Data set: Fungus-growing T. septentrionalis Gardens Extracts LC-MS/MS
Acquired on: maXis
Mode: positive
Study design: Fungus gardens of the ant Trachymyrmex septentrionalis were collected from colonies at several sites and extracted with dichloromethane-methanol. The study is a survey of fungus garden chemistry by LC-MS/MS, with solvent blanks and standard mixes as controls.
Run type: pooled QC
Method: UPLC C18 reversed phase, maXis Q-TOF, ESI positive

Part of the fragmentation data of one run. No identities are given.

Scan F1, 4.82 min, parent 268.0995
161.0197:5
166.0768:4
184.1122:27
185.1145:5
186.1130:4
196.1128:8
208.9087:5
212.1067:24
213.0984:6
217.0358:4
226.9986:3
240.0631:7
246.9063:5
268.0960:100

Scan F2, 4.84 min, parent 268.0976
143.0037:4
157.1026:4
158.0387:5
184.1133:38
184.1519:4
185.1159:7
212.1083:71
212.1491:3
213.1078:11
214.1172:3
226.1371:3
240.1046:5
241.1088:3
268.0970:100

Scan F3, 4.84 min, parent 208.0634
108.0516:100
122.9535:68
168.9563:69
169.0339:66
179.0901:47
184.1194:87
188.0566:78
206.1849:57

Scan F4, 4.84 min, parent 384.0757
249.1636:14
274.0697:16
280.0637:21
289.9989:13
293.1032:14
298.0788:20
310.0784:26
316.0840:33
317.0889:13
322.1078:20
323.1018:14
328.1010:17
334.0954:25
384.0730:100

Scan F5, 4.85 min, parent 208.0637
107.0511:100
129.0677:22
167.0412:87
184.1121:31
188.1246:67
189.1674:90

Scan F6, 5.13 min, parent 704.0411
213.1280:12
267.0035:10
299.0298:11
386.7865:9
393.1917:9
395.0200:10
395.9011:8
497.7664:8
527.2882:13
582.0296:10
622.0344:14
644.0110:100
645.0126:16
677.9966:9

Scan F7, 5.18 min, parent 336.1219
158.9276:8
233.0385:10
250.9639:5
256.2630:25
272.8842:7
295.1977:16
301.0504:7
308.0904:23
318.2145:10
331.2301:14
336.1223:100

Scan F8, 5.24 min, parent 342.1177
177.0892:16
268.0974:100
269.1035:44
286.1117:20
306.0803:17
316.0927:40
319.0941:57
319.2350:16
328.0989:22
333.0745:20
333.1081:17
333.1256:17
334.1015:23
340.1104:15

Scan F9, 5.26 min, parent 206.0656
185.1142:35
185.5497:100
201.5636:23

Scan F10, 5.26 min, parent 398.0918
115.9607:32
268.0934:38
280.0621:72
281.0656:25
298.0792:68
316.0845:80
317.0922:27
324.0529:24
334.0951:100
336.1219:95
338.1363:25
370.0583:39
388.0673:31
398.0902:81

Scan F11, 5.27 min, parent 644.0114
268.0984:100
269.1022:15
270.1119:6
290.9775:6
314.1422:7
333.1071:22
334.1179:6
336.1263:20
342.1237:11
406.0516:6
582.0317:7
602.0201:29
603.0206:7
644.0145:26

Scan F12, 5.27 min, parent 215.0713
131.9334:97
180.5426:100
184.1219:73
194.5509:82

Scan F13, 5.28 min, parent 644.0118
208.9647:15
268.0970:100
294.9506:12
331.9423:14
336.1235:14
342.1236:15
349.0089:13
376.9902:12
473.0386:16
520.0267:16
526.9814:14
540.0076:14
602.0263:32
644.0062:67

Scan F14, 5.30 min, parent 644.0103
268.0924:46
342.1157:14
371.9657:17
429.1142:13
443.2729:17
456.0601:13
495.0192:12
499.9629:18
518.0073:18
518.8040:13
600.1753:14
600.2778:15
602.0187:100
644.0146:84

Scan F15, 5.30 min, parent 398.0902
264.0265:22
274.0814:17
280.0365:15
280.0640:21
281.0663:17
298.0782:61
310.0792:19
316.0874:46
328.0903:23
334.1002:30
336.1241:40
341.2505:17
358.0893:15
398.0872:100

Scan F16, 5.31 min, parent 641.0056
124.0133:8
231.1736:8
311.9760:8
314.1347:7
372.2530:7
466.9724:10
489.9694:9
519.0276:11
519.9954:9
540.0081:10
558.9080:8
602.0229:100
603.0431:12
606.0383:8

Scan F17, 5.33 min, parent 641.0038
155.0002:14
314.0477:12
322.9089:13
336.1171:23
414.7307:12
459.1157:15
518.0029:15
539.0002:15
540.0145:12
541.9564:14
559.3529:12
574.9754:12
602.0207:100
604.0301:21

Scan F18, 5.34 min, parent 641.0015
268.0919:13
313.0869:13
336.1136:22
354.9496:11
414.9996:10
518.5606:10
542.0061:10
560.9812:12
575.0153:10
582.0211:14
601.9426:11
602.0307:100
603.0306:15
622.0331:16

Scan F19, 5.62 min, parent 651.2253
135.0588:18
336.1266:64
337.1020:100
338.1099:35
399.9548:15
470.9118:15
506.8541:12
548.9928:12
550.9451:15
555.0349:14
558.7423:12
569.0133:11
612.9966:17
622.0408:23

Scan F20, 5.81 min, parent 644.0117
167.0880:15
226.8715:12
330.9535:12
332.0019:11
336.2217:15
397.0381:14
430.9031:17
477.9875:20
500.7545:12
567.9696:13
582.0032:14
601.9469:11
602.0174:34
644.0125:100

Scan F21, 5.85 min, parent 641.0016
172.1772:23
177.0730:38
199.0640:28
200.9505:23
236.1503:24
267.8657:22
268.9384:25
315.0975:27
328.7614:27
461.0492:32
539.3193:21
539.8818:27
602.0234:100
622.0488:26

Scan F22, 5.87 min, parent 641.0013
252.1447:23
340.9955:22
346.7995:26
364.8833:26
372.8779:32
388.9532:32
503.9821:27
517.9310:30
520.0260:26
558.0162:23
580.0657:22
602.0287:100
603.0163:40
641.0026:43

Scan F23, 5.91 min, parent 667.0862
455.9820:2
540.0059:13
558.0295:3
622.0242:100
623.0248:13
624.0240:5

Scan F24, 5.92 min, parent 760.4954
97.1008:18
175.1391:17
184.0741:100
185.0823:14
239.2454:14
240.8859:14
337.2917:19
381.2162:15
575.4975:34
576.4817:14
577.5160:30
578.5287:15
581.0440:15
758.6018:15

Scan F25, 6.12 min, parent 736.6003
100.1163:10
162.1111:11
201.1575:7
237.1401:10
258.0362:6
318.9597:7
456.3630:12
474.3752:36
475.3867:18
495.9524:8
498.3839:16
500.3817:10
653.8221:6
736.6069:100

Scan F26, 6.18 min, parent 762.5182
135.0967:10
184.0710:100
313.0176:11
313.2699:21
319.2414:10
480.3501:11
498.3776:24
513.1940:11
575.4952:56
576.4200:15
576.5007:16
577.5128:34
578.5258:16
760.5794:13

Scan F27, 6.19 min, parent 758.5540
109.1061:16
184.0752:100
185.0774:15
246.9494:11
263.2338:11
406.2389:11
498.3655:17
575.4941:30
575.5307:17
576.4763:11
576.5197:12
578.5057:15
671.4862:17
691.9150:11

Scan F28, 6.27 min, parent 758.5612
144.9331:7
146.9852:9
171.0260:8
184.0399:10
184.0760:100
185.0808:16
186.2331:8
206.7814:9
463.8175:8
498.3760:9
575.5183:23
576.5223:10
577.5234:24
758.5652:8

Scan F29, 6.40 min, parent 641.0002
184.0580:43
185.9290:26
281.0975:40
330.1678:53
393.0063:33
454.7826:27
496.3812:30
522.2762:39
539.9886:36
560.9609:43
575.9222:26
602.0134:100
604.0438:27
638.5097:30

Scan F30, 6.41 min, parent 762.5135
184.0719:100
239.2425:19
313.2777:24
350.2536:19
498.3617:17
575.4844:28
575.5211:61
576.5127:48
577.4633:25
577.5222:85
578.5242:43
579.4781:15
760.5664:63
760.6127:48

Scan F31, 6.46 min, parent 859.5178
123.1205:12
146.9796:16
283.0187:100
302.0226:15
337.1021:15
387.2534:12
422.3378:14
470.8576:14
502.3282:25
504.3581:16
575.4930:13
577.5316:26
578.2643:14
597.4726:13

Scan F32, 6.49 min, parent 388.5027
149.0365:26
155.0722:22
207.0382:20
209.0359:12
210.0078:11
210.9932:11
223.1898:12
225.0419:100
226.0421:39
265.0249:14
281.0522:37
284.9968:11
299.0575:43
300.0707:17

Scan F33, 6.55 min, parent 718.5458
153.1246:18
196.9334:15
265.2583:17
304.9693:16
308.2913:18
313.2732:20
319.1854:19
339.2327:15
367.1509:18
418.0922:15
540.0175:19
576.5153:14
577.5225:100
578.5284:44

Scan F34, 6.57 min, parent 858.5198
283.0212:100
284.0264:21
303.1736:13
313.2711:11
327.2257:10
494.1695:11
504.3324:18
509.3255:14
577.5322:13
578.5223:20
595.3262:11
630.2641:15
735.4244:9
807.0685:10

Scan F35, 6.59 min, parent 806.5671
140.0705:19
146.9469:19
146.9843:76
229.1241:19
229.9721:19
267.1494:16
443.2466:19
623.4990:100
624.4969:23
745.4417:18
747.5074:23
748.4803:19
749.5287:21
804.5591:18

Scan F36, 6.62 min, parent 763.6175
184.0750:100
185.0797:16
236.1493:21
265.2664:18
480.3922:17
498.3798:32
499.3864:36
500.4072:22
575.5196:20
576.5153:18
577.5223:45
578.5182:34
760.6243:32
761.6180:27

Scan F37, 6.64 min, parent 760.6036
144.0632:3
184.0744:100
185.0782:7
236.1559:4
339.2870:5
437.6884:3
498.3823:10
575.5090:11
576.5048:7
577.5148:22
578.5124:6
671.5225:7
684.5633:3
760.6016:10

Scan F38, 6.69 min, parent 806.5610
98.0577:10
146.9832:100
365.9925:12
387.2487:9
474.0075:10
601.4402:11
601.5124:39
601.6670:10
604.5399:12
623.4995:73
624.5132:14
747.4941:26
748.4876:12
806.5698:51

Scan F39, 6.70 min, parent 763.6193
184.0735:100
185.0777:17
236.1496:37
239.2368:24
498.3826:54
499.3814:34
500.3929:26
575.5042:31
577.5149:76
578.5229:46
579.5247:13
760.6225:44
761.6058:24
763.6229:52

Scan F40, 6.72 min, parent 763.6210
184.0784:79
185.0353:16
236.1561:23
339.2948:23
482.3866:19
498.3883:75
499.3833:26
500.3925:54
575.5316:20
576.5110:23
577.5172:100
578.5299:55
760.6063:38
761.6337:39

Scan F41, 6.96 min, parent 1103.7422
372.0847:12
377.2161:12
422.1063:21
511.1618:13
524.4786:11
551.5043:30
564.5003:10
682.6360:100
683.6409:44
806.5718:21
864.5302:11
916.4782:16
933.5316:10
1103.7391:16

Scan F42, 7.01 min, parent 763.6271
184.0736:91
185.0757:16
352.2830:13
480.3654:14
498.3826:63
499.3771:16
500.3889:16
575.4981:14
576.5075:15
577.5173:100
578.5244:24
760.6047:45
761.6065:40
763.6276:36

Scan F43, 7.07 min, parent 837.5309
95.0861:24
221.2247:16
258.2506:16
265.2484:23
357.1975:15
474.2395:15
575.4866:62
576.5068:19
577.5063:100
578.5074:42
578.5355:35
783.5453:16
807.5695:18
809.5781:15

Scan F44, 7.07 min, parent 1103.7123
111.0838:18
115.9568:17
125.1291:15
140.8992:16
422.0934:25
423.1026:18
428.6968:22
490.8543:15
551.4911:31
602.0338:15
665.6226:14
682.6158:100
683.6229:36
806.5464:19

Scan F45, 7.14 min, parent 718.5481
109.0999:25
123.1099:22
149.1369:28
239.2221:23
265.2523:31
319.1519:24
337.1991:23
337.2604:23
575.5044:34
577.4376:34
577.5125:100
578.5082:37
578.5617:24
579.5037:22

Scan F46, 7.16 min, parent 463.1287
167.0498:28
207.0298:31
223.0160:19
223.0749:42
225.0426:100
226.0222:16
281.0528:42
282.0458:14
285.0233:13
296.8958:15
297.0808:14
299.0623:52
300.0796:13
337.1769:15

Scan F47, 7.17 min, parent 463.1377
148.0808:24
207.0241:23
207.0470:26
209.0231:20
223.0606:81
225.0396:60
268.0036:18
281.0527:76
283.0476:32
299.0613:100
300.0552:17
300.9631:24
309.2745:21
355.0654:27

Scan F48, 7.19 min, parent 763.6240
184.0732:100
185.0842:17
236.1543:31
265.2465:17
498.3801:64
499.3819:22
500.3835:33
575.5067:16
576.5060:19
577.5135:92
578.5197:37
760.6167:43
761.6141:42
763.6331:41

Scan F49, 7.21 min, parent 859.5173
125.1340:6
149.1148:6
283.0218:100
359.2281:7
502.3300:5
504.3233:8
504.3754:12
507.3497:6
577.5026:10
578.5126:6
579.5406:5
601.5149:16
806.5538:7
828.4415:8

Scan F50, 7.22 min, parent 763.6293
184.0733:100
185.0749:14
236.1512:26
313.2701:11
498.3745:53
499.3744:24
500.3914:18
575.4992:15
576.4949:20
577.5125:89
578.5215:34
760.5998:28
761.6036:38
763.6299:40

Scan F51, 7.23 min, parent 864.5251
146.9838:46
184.0683:24
245.1177:19
537.6802:20
623.4774:16
624.4952:19
624.5205:27
747.5141:23
748.4829:21
749.4602:18
806.5632:100
806.7242:17
807.5392:17
808.5568:17

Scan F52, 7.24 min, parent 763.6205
184.0768:100
185.0757:26
498.3816:63
499.4007:38
500.3471:21
500.4042:38
502.4271:19
575.5019:29
577.5358:100
578.5268:49
673.5515:18
760.5520:38
760.6423:46
761.6353:44

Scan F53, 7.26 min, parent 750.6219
159.0942:12
179.1520:13
184.0737:31
184.0933:13
498.3801:20
504.3136:14
577.5338:14
708.9907:14
746.3802:16
747.5185:17
748.4860:14
748.5367:17
748.6183:32
750.6222:100

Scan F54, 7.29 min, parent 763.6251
184.0731:100
185.0796:26
236.1468:20
313.2757:26
498.3774:73
499.3854:26
500.3950:59
501.4006:14
575.5050:14
576.5141:14
577.5214:69
578.5223:23
760.6190:31
761.6122:32

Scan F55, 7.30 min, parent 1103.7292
162.0812:40
208.0022:17
232.9740:19
264.2598:15
299.2512:13
327.2108:13
422.1146:14
551.4965:19
563.5368:14
564.8207:18
682.6297:100
683.6493:51
684.6335:19
1083.3127:14

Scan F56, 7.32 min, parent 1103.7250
300.2905:26
551.5126:16
563.4911:26
647.8058:14
664.6290:14
682.6483:100
682.6943:36
682.7812:15
683.6442:52
684.6369:16
790.3427:17
807.5822:27
854.4091:18
918.4979:15

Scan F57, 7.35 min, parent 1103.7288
229.0869:16
300.2516:15
422.0981:18
424.0938:13
425.3386:14
664.6102:16
682.6348:100
683.6310:56
758.6083:14
785.5935:12
898.3892:14
917.0103:13
979.5287:13
1103.7178:33

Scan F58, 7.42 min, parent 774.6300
120.9875:15
149.1354:9
184.0743:13
194.9881:14
248.2090:11
267.1348:14
411.2419:18
494.3925:10
529.0471:10
600.4799:12
622.0262:12
695.1956:9
736.7374:9
774.6202:100

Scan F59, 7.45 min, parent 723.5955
236.1485:100
319.2659:31
328.1360:30
460.2827:38
460.3637:87
461.3745:40
484.3643:59
486.3972:52
498.3760:46
499.3867:40
571.3059:35
579.4938:37
703.9719:44
723.6018:54

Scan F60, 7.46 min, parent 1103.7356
126.0776:12
163.0807:16
167.0880:17
246.1930:18
300.2953:13
355.0930:14
384.2412:12
456.4324:15
529.8039:14
682.6373:100
683.6370:45
758.6019:16
806.5685:29
809.6031:12

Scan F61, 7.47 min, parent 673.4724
123.1161:16
129.1023:16
169.0914:19
227.1261:16
239.2313:27
262.2224:12
263.2334:14
293.1511:12
314.2776:17
375.3075:12
544.2455:18
575.4998:100
576.4925:26
577.5055:26

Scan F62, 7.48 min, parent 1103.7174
162.0802:28
300.2830:14
422.1092:25
506.1016:15
523.4791:14
537.5061:14
551.4930:48
579.3210:13
680.6546:15
682.6300:100
683.6424:53
684.6163:25
758.5923:15
806.5549:21

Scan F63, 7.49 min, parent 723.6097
114.1250:42
236.1445:38
305.1086:37
339.2288:50
376.9352:37
392.3112:49
460.3522:100
466.3889:47
474.3876:56
499.3825:71
504.3441:56
506.4277:38
669.4118:36
682.4565:49

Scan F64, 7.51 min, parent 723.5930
236.1057:22
236.1545:81
319.2022:23
323.2934:24
427.3920:21
460.3634:97
461.3711:49
474.3701:26
504.3357:23
505.3409:30
554.0212:23
579.5095:27
580.5213:21
723.5873:100

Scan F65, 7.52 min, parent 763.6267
184.0753:98
185.0744:20
236.1501:24
498.3781:92
499.3839:29
500.3924:48
575.5063:28
576.5020:19
577.5178:100
578.5240:44
672.5269:15
760.6025:30
761.6083:25
763.6214:44

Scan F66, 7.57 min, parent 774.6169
162.9893:8
175.0319:9
184.0731:88
227.1473:9
231.1339:12
241.1562:12
356.2297:12
502.3328:8
524.4584:9
589.5266:8
740.4420:13
771.5607:11
772.6296:11
774.6179:100

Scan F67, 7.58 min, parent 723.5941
140.0705:21
144.1014:32
236.1630:24
432.2202:23
443.3569:22
460.3588:100
461.3365:22
461.3744:33
474.3784:36
484.3857:26
498.3860:59
499.3913:28
579.5245:48
579.5737:25

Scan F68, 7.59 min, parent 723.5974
131.1102:23
236.1472:44
300.2147:19
337.2251:22
369.2992:19
460.3730:100
461.3663:93
462.3810:19
480.3763:30
498.3827:60
504.3363:20
579.5286:26
721.2748:22
723.5948:76

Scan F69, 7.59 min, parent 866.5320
146.9815:35
504.3382:18
601.5083:26
603.5283:19
623.4724:20
624.5134:33
741.4536:21
747.4857:61
748.5012:19
749.5098:24
806.5703:100
807.5876:37
808.5782:77
864.5178:18

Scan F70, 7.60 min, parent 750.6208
184.0727:37
236.1429:27
251.1248:10
313.2722:12
393.2970:12
478.3047:11
486.3734:10
498.3823:13
506.3215:11
563.2089:12
607.5432:13
726.3718:11
748.6168:74
750.6271:100

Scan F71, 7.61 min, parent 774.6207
102.0625:15
109.0994:11
129.0983:11
165.0540:8
184.0742:24
185.0781:11
221.2232:8
356.8244:11
364.1236:9
484.8184:8
589.5118:16
622.0017:9
741.4421:9
774.6309:100

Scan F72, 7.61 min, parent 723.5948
149.1350:17
184.0699:13
236.1459:29
328.0524:13
340.2271:18
355.1807:17
460.3629:79
461.3788:14
474.3759:15
480.3654:15
498.3915:22
538.4671:13
680.5215:14
723.5978:100

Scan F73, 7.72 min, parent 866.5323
146.9820:71
184.0675:15
198.1531:14
351.2446:15
601.5281:22
623.5064:29
624.5212:26
747.4799:29
748.4930:20
749.5243:25
806.5704:79
807.5684:100
808.5867:33
810.5593:18

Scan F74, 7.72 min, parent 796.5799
146.9830:29
184.0748:100
185.0672:13
370.2758:12
626.5350:12
734.5494:13
736.6106:17
737.6256:18
747.4982:15
747.8362:15
784.5825:42
785.5730:23
785.6202:13
786.6031:13

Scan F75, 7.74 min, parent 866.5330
146.9753:44
289.1281:25
602.5170:36
603.5175:22
623.4272:20
623.4987:25
625.5130:24
667.3594:20
747.4846:71
749.5146:21
750.5106:30
806.5773:100
807.5848:50
808.5905:51

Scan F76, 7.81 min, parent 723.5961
102.0551:12
186.1176:14
236.1514:21
443.3613:16
460.3305:26
460.3674:63
461.3716:29
462.3649:18
474.4115:16
498.3810:17
499.3757:16
578.5236:13
579.5258:24
723.5965:100

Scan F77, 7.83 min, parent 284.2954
116.1070:7
129.0538:9
133.0693:7
134.0975:12
139.1187:16
145.0939:10
153.1264:8
158.0622:11
224.0952:9
284.2918:100

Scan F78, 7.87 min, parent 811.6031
146.9847:27
184.0741:100
265.2552:12
602.5250:15
603.5444:9
624.5262:11
748.4266:7
748.5071:14
749.5109:17
750.5095:12
807.5691:12
808.5793:23
808.6409:10
809.6207:9

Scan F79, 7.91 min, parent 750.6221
140.0665:9
184.0825:16
209.1169:7
211.0920:7
236.1520:15
237.1593:8
450.3113:7
486.3819:16
488.3915:21
489.3997:8
498.3752:14
499.3867:7
748.6025:65
750.6147:100

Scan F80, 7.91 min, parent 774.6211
104.1027:11
107.0836:8
119.0824:9
144.0841:11
145.1108:8
184.0762:68
195.0066:17
273.2069:9
276.1812:8
333.1971:10
339.2900:8
575.4888:10
689.4769:13
774.6317:100

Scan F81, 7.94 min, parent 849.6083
149.1270:5
163.1454:6
164.0061:7
246.0885:51
247.0914:7
248.0963:5
275.1165:100
275.9689:5
276.1145:10
533.4170:5
577.5005:7
602.5159:6
788.5037:6
849.6106:12

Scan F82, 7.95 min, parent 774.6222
184.0762:39
185.0730:5
194.0816:5
197.0654:5
224.1778:5
263.2378:4
299.2592:4
319.2807:4
576.5201:4
655.3528:4
684.5063:7
688.4962:4
772.5914:5
774.6216:100

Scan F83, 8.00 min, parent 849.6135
126.0068:6
134.1091:7
179.0822:7
184.0921:7
223.1421:6
246.0897:21
271.0553:5
275.1190:100
276.1284:16
300.2560:6
501.3672:6
576.5151:8
721.4493:6
728.4243:6

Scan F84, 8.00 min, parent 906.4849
104.1068:12
259.1398:9
284.0074:13
305.9855:100
307.0121:9
310.0920:11
465.1602:9
485.3191:9
575.5148:10
577.5188:10
626.2695:10
691.2567:9
758.6046:9
904.4875:10

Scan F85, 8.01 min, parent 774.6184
149.1373:7
164.0053:6
183.9217:7
184.0340:6
184.0731:56
185.0750:17
338.2935:6
413.2672:7
524.4762:10
589.4888:6
600.5377:6
770.5766:7
772.5983:8
774.6129:100

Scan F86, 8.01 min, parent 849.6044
203.1304:6
215.0854:5
228.0881:8
246.0920:20
247.0784:7
247.1020:5
270.1870:5
275.1215:100
276.1233:7
305.9181:4
308.0040:5
355.2002:5
575.5139:11
587.3904:5

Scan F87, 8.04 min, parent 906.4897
104.1118:24
204.8851:13
248.8726:16
288.0596:13
289.9958:22
290.9715:13
305.9777:100
306.9370:13
306.9873:23
307.1380:13
331.1754:16
736.6100:20
889.4575:13
904.4462:17

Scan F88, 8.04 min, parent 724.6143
130.0961:15
161.1366:16
243.1954:15
340.2431:15
358.1619:21
369.2879:16
460.3510:62
461.3713:31
474.3899:30
475.3783:32
484.3696:18
614.4732:16
722.5907:100
724.6159:68

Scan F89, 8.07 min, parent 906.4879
95.1007:9
120.9625:10
253.2566:8
296.1979:8
305.2283:9
305.9792:100
306.9943:15
307.1259:10
329.1642:10
504.3417:8
505.3899:9
903.7141:14
904.4089:9
906.4960:24

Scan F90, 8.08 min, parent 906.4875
104.1073:7
268.0019:8
284.0030:11
289.9905:8
305.9828:100
306.9816:16
608.2313:8
627.2448:7
671.5367:7
736.6052:7
772.4066:6
780.5419:8
904.4712:8
906.4797:21

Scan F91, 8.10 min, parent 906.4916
184.0782:11
204.8983:6
230.9110:6
304.1540:6
305.9819:100
306.9818:24
307.0350:7
307.1527:7
577.5251:5
736.6188:7
737.5569:6
806.5919:7
888.4758:6
906.4845:24
